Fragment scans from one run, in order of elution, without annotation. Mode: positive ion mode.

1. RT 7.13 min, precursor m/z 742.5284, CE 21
(742.5291, 100)|(683.4609, 4)|
(601.5096, 87)|(600.5063, 15)|
(599.5030, 8)|(559.4687, 4)|
(537.4873, 2)|(315.2798, 5)|
(314.2770, 10)|(313.2738, 10)|
(203.1795, 2)|(184.0734, 5)|
(146.9818, 3)|(95.0855, 2)

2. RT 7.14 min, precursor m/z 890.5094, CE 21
(890.5112, 100)|(755.5399, 5)|
(754.5354, 90)|(696.4655, 2)|
(695.4618, 36)|(631.5649, 8)|
(630.5533, 10)|(629.5497, 3)|
(571.4693, 29)|(549.4874, 9)|
(146.9817, 15)

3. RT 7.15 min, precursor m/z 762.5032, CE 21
(762.5098, 66)|(719.4622, 13)|
(621.4849, 28)|(599.5034, 6)|
(578.5237, 4)|(577.5187, 100)|
(313.2744, 2)|(186.0778, 10)|
(185.0770, 10)|(184.0733, 41)|
(164.0082, 11)|(120.9661, 3)|
(95.0856, 3)

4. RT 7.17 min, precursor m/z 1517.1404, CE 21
(1517.1345, 100)|(759.5728, 17)|
(758.5693, 19)|(754.5375, 2)|
(185.0768, 6)|(184.0732, 85)

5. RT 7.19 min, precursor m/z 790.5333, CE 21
(650.5230, 3)|(649.5184, 64)|
(606.5512, 4)|(605.5497, 100)|
(339.2890, 3)|(265.2525, 3)|
(184.0732, 2)|(121.1013, 2)|
(95.0855, 4)

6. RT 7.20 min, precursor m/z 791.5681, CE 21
(650.5219, 47)|(649.5184, 3)|
(607.5561, 2)|(606.5531, 100)|
(605.5495, 14)|(265.2525, 2)|
(95.0855, 3)|(83.0856, 2)

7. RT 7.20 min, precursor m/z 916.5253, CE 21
(916.5247, 100)|(781.5545, 7)|
(780.5507, 91)|(722.4818, 4)|
(721.4774, 38)|(656.5665, 2)|
(598.4874, 3)|(597.4845, 40)|
(575.5032, 10)|(146.9817, 17)

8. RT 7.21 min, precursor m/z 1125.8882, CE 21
(780.5497, 96)|(754.5357, 73)|
(380.9937, 44)|(371.0572, 41)|
(355.8058, 55)|(248.7758, 41)|
(184.0733, 100)

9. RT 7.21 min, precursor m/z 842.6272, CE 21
(842.6274, 84)|(657.5733, 6)|
(184.0733, 100)

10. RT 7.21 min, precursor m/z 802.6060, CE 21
(758.5719, 6)|(743.4523, 5)|
(737.4319, 4)|(619.5284, 9)|
(619.4689, 9)|(618.5555, 8)|
(617.5498, 100)|(603.5352, 10)|
(539.0949, 4)|(504.3447, 6)|
(477.3177, 5)|(476.3112, 4)|
(429.3485, 4)|(413.2661, 45)|
(278.2021, 4)|(202.9243, 5)|
(184.0733, 55)|(159.9152, 4)|
(95.0856, 4)|(86.0965, 5)

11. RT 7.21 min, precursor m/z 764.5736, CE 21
(764.5694, 30)|(721.4771, 12)|
(624.5061, 4)|(623.5660, 2)|
(623.5018, 41)|(601.5149, 5)|
(579.5305, 31)|(578.5216, 3)|
(577.5175, 2)|(476.3131, 2)|
(185.0771, 2)|(184.0733, 52)|
(164.0084, 14)|(120.9661, 5)|
(102.1277, 100)|(86.0965, 2)|
(85.1011, 2)

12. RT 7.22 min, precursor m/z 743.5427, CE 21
(743.5388, 68)|(684.4646, 3)|
(603.5245, 2)|(602.5222, 100)|
(601.5183, 10)|(560.4744, 2)|
(265.2528, 2)|(203.0855, 3)|
(184.0733, 27)|(146.9820, 2)|
(95.0855, 3)

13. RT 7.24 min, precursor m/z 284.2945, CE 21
(284.2946, 100)|(284.0560, 1)

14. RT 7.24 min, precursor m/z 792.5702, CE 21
(792.5583, 58)|(780.5507, 2)|
(733.4764, 2)|(651.5253, 15)|
(609.4855, 4)|(607.5563, 100)|
(606.5530, 23)|(605.5496, 15)|
(184.0733, 15)|(146.9819, 2)|
(95.0855, 3)

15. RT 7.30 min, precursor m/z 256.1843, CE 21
(256.1841, 100)|(194.0093, 7)|
(88.0757, 1)

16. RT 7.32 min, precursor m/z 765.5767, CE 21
(765.5786, 30)|(722.4802, 6)|
(664.4555, 2)|(625.5184, 70)|
(624.5044, 14)|(608.3946, 2)|
(602.5209, 4)|(580.5374, 5)|
(341.3047, 4)|(339.2891, 10)|
(203.1798, 2)|(184.0733, 16)|
(164.0084, 8)|(120.9660, 4)|
(103.1310, 13)|(102.1276, 100)|
(95.0857, 2)|(81.0699, 2)

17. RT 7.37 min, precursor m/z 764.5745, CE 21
(764.5796, 36)|(623.5004, 4)|
(579.5314, 3)|(184.0737, 3)|
(102.1277, 100)

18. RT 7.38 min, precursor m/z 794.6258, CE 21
(794.6375, 69)|(735.4937, 7)|
(653.5421, 3)|(611.5010, 7)|
(589.5198, 3)|(184.0733, 100)|
(146.9819, 5)|(86.0965, 3)

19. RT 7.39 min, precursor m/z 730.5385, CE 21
(730.5330, 55)|(589.5187, 41)|
(184.0732, 100)

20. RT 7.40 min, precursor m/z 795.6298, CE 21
(795.6385, 72)|(736.4968, 5)|
(612.5040, 5)|(590.5215, 2)|
(185.0769, 10)|(184.0732, 100)|
(146.9818, 4)|(86.0964, 3)

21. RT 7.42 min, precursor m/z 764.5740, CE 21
(665.4576, 2)|(625.5183, 24)|
(184.0733, 39)|(103.1310, 27)|
(102.1277, 100)

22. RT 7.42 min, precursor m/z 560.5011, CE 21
(560.5009, 100)

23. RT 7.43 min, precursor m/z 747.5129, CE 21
(747.5106, 9)|(704.4701, 6)|
(606.4926, 3)|(185.0769, 12)|
(184.0732, 100)

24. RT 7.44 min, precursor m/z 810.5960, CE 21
(810.5991, 85)|(185.0771, 4)|
(184.0732, 100)

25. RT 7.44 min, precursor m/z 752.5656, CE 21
(752.5643, 83)|(89.1154, 21)|
(88.1120, 100)

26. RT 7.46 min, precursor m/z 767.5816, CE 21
(767.5800, 100)|(627.5343, 18)|
(626.5212, 7)|(185.0769, 12)|
(184.0732, 99)|(104.1344, 2)|
(103.1310, 13)|(102.1277, 38)|
(86.0964, 2)

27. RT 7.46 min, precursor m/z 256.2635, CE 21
(256.2633, 100)|(194.0092, 3)

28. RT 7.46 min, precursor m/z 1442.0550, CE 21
(1442.0577, 96)|(724.5268, 18)|
(718.5405, 11)|(583.5084, 5)|
(578.5240, 6)|(577.5185, 100)|
(364.2605, 14)|(361.2738, 36)|
(184.0733, 11)

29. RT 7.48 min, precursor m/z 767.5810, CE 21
(628.5381, 5)|(627.5342, 87)|
(339.2899, 3)|(185.0770, 2)|
(184.0733, 100)|(86.0964, 2)

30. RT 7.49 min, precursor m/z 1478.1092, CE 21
(761.5881, 5)|(760.5847, 56)|
(718.5742, 10)|(184.0732, 100)

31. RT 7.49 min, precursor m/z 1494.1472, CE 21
(1494.1442, 100)|(761.5869, 3)|
(760.5842, 17)|(734.5684, 15)|
(603.5338, 5)|(185.0768, 2)|
(184.0731, 94)

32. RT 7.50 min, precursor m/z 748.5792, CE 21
(748.5848, 80)|(385.2737, 5)|
(185.0769, 5)|(184.0732, 100)

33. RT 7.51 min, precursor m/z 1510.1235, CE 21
(766.5359, 3)|(762.5892, 2)|
(761.5878, 53)|(760.5844, 55)|
(185.0767, 8)|(184.0732, 100)

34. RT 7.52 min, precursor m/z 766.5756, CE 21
(766.5660, 72)|(723.4923, 12)|
(625.5161, 20)|(603.5344, 11)|
(184.0732, 100)|(164.0083, 18)|
(120.9661, 6)|(103.1310, 3)|
(102.1277, 10)

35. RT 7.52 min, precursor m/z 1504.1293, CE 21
(1504.1438, 32)|(761.5878, 7)|
(760.5843, 85)|(744.5892, 3)|
(184.0731, 100)

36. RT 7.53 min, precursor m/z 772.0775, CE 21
(729.4811, 4)|(184.0732, 100)

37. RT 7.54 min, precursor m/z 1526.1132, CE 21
(1526.1188, 100)|(783.5696, 9)|
(782.5670, 94)|(766.5771, 2)|
(761.5906, 2)|(760.5845, 8)|
(724.4951, 3)|(723.4929, 33)|
(600.5035, 3)|(599.5005, 27)|
(577.5184, 8)|(185.0768, 2)|
(184.0732, 34)

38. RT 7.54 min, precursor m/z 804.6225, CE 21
(745.4760, 8)|(663.5925, 6)|
(621.4823, 7)|(619.5656, 100)|
(605.8844, 4)|(605.5479, 39)|
(575.9854, 4)|(530.9228, 4)|
(507.2487, 8)|(504.3466, 7)|
(448.4648, 4)|(414.2688, 19)|
(413.2657, 20)|(271.8363, 4)|
(196.9626, 4)|(184.0734, 60)|
(183.1979, 4)|(142.1590, 8)|
(105.0280, 4)|(86.0964, 5)

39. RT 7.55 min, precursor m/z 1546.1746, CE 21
(1546.1810, 10)|(787.6038, 10)|
(786.6003, 10)|(782.5668, 2)|
(761.5887, 10)|(760.5852, 12)|
(185.0769, 6)|(184.0732, 100)

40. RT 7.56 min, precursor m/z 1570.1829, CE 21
(1570.1838, 5)|(811.6031, 9)|
(810.5997, 9)|(786.5986, 4)|
(782.5674, 4)|(761.5880, 9)|
(760.5842, 11)|(198.0888, 2)|
(185.0768, 6)|(184.0731, 100)

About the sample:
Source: Homo sapiens; human cytomegalovirus
MS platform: Thermo Orbitrap Exploris 240
Study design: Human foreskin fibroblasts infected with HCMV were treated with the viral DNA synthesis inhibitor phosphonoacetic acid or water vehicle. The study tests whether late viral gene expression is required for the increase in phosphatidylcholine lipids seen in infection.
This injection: dose: 100 ug/mL; strain: primary human foreskin fibroblasts (HFF); method: positive mode, reversed phase C18; treatment: HCMV infection with phosphonoacetic acid; time: 72 hours post infection; material: cultured primary fibroblast cells
Data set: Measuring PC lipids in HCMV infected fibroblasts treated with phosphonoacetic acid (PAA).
